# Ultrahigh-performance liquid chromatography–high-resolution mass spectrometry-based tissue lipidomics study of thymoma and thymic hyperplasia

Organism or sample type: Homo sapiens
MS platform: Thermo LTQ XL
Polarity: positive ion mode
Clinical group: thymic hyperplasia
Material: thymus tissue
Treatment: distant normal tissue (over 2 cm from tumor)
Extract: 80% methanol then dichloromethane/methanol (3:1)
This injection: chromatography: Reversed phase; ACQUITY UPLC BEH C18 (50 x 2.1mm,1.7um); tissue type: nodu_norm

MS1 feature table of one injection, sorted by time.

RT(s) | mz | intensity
1030 | 265.008 | 3.9e3
1030 | 283.839 | 3.7e3
1030 | 870.760 | 3.0e3
1030 | 194.061 | 2.9e3
1031 | 838.786 | 3.7e4
1031 | 918.847 | 1.9e4
1031 | 224.957 | 5.7e3
1031 | 920.848 | 4.2e3
1031 | 675.676 | 4.0e3
1031 | 430.371 | 4.0e3
1031 | 720.552 | 3.3e3
1031 | 1046.794 | 3.0e3
1032 | 902.778 | 7.5e3
1032 | 792.708 | 3.5e3
1033 | 429.393 | 9.9e3
1033 | 429.423 | 7.5e3
1034 | 846.761 | 6.5e3
1034 | 780.705 | 3.1e3
1034 | 151.097 | 2.6e3
1035 | 384.392 | 3.6e3
1035 | 128.070 | 3.5e3
1035 | 854.729 | 3.4e3
1036 | 384.315 | 4.3e3
1036 | 458.403 | 3.6e3
1036 | 895.772 | 2.8e3
1036 | 284.332 | 2.8e3
1037 | 1047.795 | 3.7e3
1037 | 114.055 | 2.7e3
1037 | 429.342 | 2.6e3
1038 | 100.650 | 3.0e4
1038 | 925.762 | 1.6e4
1038 | 846.752 | 5.7e3
1038 | 879.799 | 4.3e3
1038 | 984.893 | 3.2e3
1038 | 362.151 | 3.1e3
1038 | 191.095 | 2.9e3
1038 | 212.150 | 2.9e3
1039 | 909.787 | 3.0e4
1039 | 958.878 | 1.4e4
1039 | 899.746 | 7.6e3
1039 | 900.750 | 7.6e3
1039 | 935.802 | 6.1e3
1039 | 874.763 | 4.3e3
1039 | 100.762 | 3.7e3
1039 | 158.081 | 3.4e3
1039 | 951.776 | 3.4e3
1039 | 109.076 | 3.1e3
1040 | 904.873 | 5.5e3
1040 | 904.793 | 4.9e3
1040 | 488.393 | 2.6e3
1041 | 883.772 | 1.6e4
1041 | 857.755 | 5.1e3
1041 | 191.086 | 3.5e3
1041 | 194.118 | 2.6e3
1042 | 853.804 | 2.5e4
1042 | 338.335 | 6.4e3
1042 | 338.322 | 4.2e3
1042 | 430.420 | 2.8e3
1042 | 315.517 | 2.7e3
1043 | 339.332 | 6.3e3
1043 | 429.449 | 5.9e3
1043 | 310.311 | 3.6e3
1044 | 180.159 | 2.8e3
1045 | 144.102 | 6.2e3
1045 | 675.675 | 4.0e3
1045 | 224.957 | 3.7e3
1045 | 384.303 | 3.6e3
1045 | 522.597 | 2.6e3
1045 | 283.548 | 2.6e3
1046 | 866.816 | 9.5e3
1046 | 836.805 | 3.6e3
1046 | 344.228 | 3.1e3
1047 | 429.391 | 9.4e3
1048 | 893.835 | 1.1e4
1048 | 384.384 | 4.6e3
1048 | 800.645 | 4.4e3
1048 | 846.755 | 3.4e3
1048 | 863.826 | 3.0e3
1049 | 200.165 | 7.7e3
1049 | 881.846 | 3.9e3
1049 | 144.065 | 2.7e3
1050 | 198.290 | 1.0e4
1050 | 134.987 | 5.1e3
1050 | 445.400 | 3.6e3
1051 | 429.441 | 6.1e3
1051 | 272.259 | 3.1e3
1052 | 862.822 | 4.1e3
1052 | 294.982 | 3.2e3
1052 | 271.227 | 3.0e3
1052 | 835.756 | 2.8e3
1052 | 765.578 | 2.7e3
1052 | 352.321 | 2.6e3
1053 | 429.417 | 1.1e4
1053 | 141.113 | 7.0e3
1053 | 387.358 | 3.9e3
1054 | 384.374 | 1.1e4
1054 | 936.884 | 4.2e3
1054 | 123.091 | 3.9e3
1054 | 736.541 | 3.1e3
1055 | 880.832 | 3.6e4
1055 | 958.877 | 1.2e4
1055 | 429.426 | 5.4e3
1055 | 927.776 | 3.6e3
1055 | 430.398 | 3.0e3
1055 | 286.238 | 2.8e3
1055 | 472.417 | 2.6e3
1056 | 885.788 | 4.4e3
1056 | 984.893 | 3.5e3
1056 | 384.421 | 3.4e3
1056 | 912.805 | 2.9e3
1056 | 105.069 | 2.9e3
1056 | 132.065 | 2.8e3
1056 | 158.081 | 2.7e3
1056 | 472.448 | 2.7e3
1057 | 117.102 | 4.2e3
1057 | 415.392 | 3.7e3
1057 | 338.317 | 3.1e3
1057 | 937.817 | 2.9e3
1057 | 432.414 | 2.8e3
1058 | 429.448 | 5.8e3
1058 | 121.118 | 5.5e3
1058 | 406.321 | 4.6e3
1058 | 406.341 | 3.9e3
1058 | 139.058 | 2.7e3
1059 | 200.159 | 7.1e3
1059 | 384.377 | 6.0e3
1060 | 920.863 | 1.3e4
1060 | 430.395 | 3.7e3
1060 | 458.403 | 3.4e3
1060 | 284.331 | 3.2e3
1061 | 894.848 | 1.0e4
1061 | 296.186 | 3.0e3
1061 | 780.707 | 2.7e3
1063 | 921.865 | 8.9e3
1063 | 407.339 | 3.2e3
1064 | 428.390 | 5.2e3
1064 | 136.062 | 3.8e3
1064 | 384.295 | 2.9e3
1064 | 123.091 | 2.8e3
1064 | 312.363 | 2.7e3
1064 | 250.178 | 2.7e3
1065 | 946.877 | 9.3e3
1065 | 131.118 | 4.1e3
1065 | 315.507 | 2.7e3
1065 | 178.037 | 2.7e3
1066 | 429.439 | 4.9e3
1068 | 934.879 | 2.4e4
1068 | 198.292 | 1.1e4
1068 | 338.330 | 1.1e4
1068 | 185.173 | 3.3e3
1069 | 960.894 | 2.0e4
1069 | 908.863 | 1.9e4
1070 | 966.209 | 4.0e3
1070 | 224.957 | 3.3e3
1071 | 152.071 | 3.9e3
1072 | 385.359 | 7.3e3
1072 | 398.362 | 2.8e3
1074 | 121.126 | 9.9e3
1074 | 303.295 | 3.1e3
1074 | 898.796 | 2.7e3
1076 | 198.288 | 1.2e4
